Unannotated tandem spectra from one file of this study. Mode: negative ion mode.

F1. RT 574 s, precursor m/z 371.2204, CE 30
mz	norm. int. %
371.2161	100

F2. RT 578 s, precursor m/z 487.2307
mz	norm. int. %
487.2316	100

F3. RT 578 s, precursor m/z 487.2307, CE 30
mz	norm. int. %
237.1101	100

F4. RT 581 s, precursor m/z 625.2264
mz	norm. int. %
625.2280	100

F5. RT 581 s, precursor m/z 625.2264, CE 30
mz	norm. int. %
96.8595	98
209.0792	71
221.0793	100
417.1542	89

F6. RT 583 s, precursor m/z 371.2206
mz	norm. int. %
371.2208	100

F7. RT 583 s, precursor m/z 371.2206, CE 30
mz	norm. int. %
96.8596	22
221.0791	29
371.2209	100

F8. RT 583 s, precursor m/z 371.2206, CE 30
mz	norm. int. %
221.0792	90
371.2208	100

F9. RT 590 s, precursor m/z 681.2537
mz	norm. int. %
681.2546	100

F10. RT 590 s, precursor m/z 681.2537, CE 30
mz	norm. int. %
125.0214	44
137.0213	100
149.0212	25
195.0638	16
223.0953	17
249.0733	11
361.1280	13

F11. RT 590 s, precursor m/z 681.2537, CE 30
mz	norm. int. %
72.1591	55
72.1632	27
96.8611	100

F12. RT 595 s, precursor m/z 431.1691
mz	norm. int. %
431.1695	100

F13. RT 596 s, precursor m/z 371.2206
mz	norm. int. %
371.2206	100

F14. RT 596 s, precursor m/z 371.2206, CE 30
mz	norm. int. %
72.3624	55
96.8595	80
371.2196	100

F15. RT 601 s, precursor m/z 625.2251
mz	norm. int. %
625.2264	100

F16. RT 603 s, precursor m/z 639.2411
mz	norm. int. %
639.2419	100

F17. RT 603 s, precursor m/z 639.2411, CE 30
mz	norm. int. %
72.3975	65
96.8614	100

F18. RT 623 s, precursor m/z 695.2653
mz	norm. int. %
695.2656	100

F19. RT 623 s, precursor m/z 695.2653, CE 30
mz	norm. int. %
72.4489	63
96.8586	100

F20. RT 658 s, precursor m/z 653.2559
mz	norm. int. %
653.2567	100

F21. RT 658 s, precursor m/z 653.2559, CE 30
mz	norm. int. %
72.3467	57
96.8601	100

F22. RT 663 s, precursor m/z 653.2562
mz	norm. int. %
653.2573	100

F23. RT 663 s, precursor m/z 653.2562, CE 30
mz	norm. int. %
209.0789	71
221.0799	100

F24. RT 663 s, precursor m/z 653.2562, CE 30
mz	norm. int. %
209.0789	80
221.0791	100
445.1858	79

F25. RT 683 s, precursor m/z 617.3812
mz	norm. int. %
617.3821	100

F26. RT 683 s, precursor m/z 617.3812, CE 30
mz	norm. int. %
96.8587	59
195.0640	100
207.0643	79
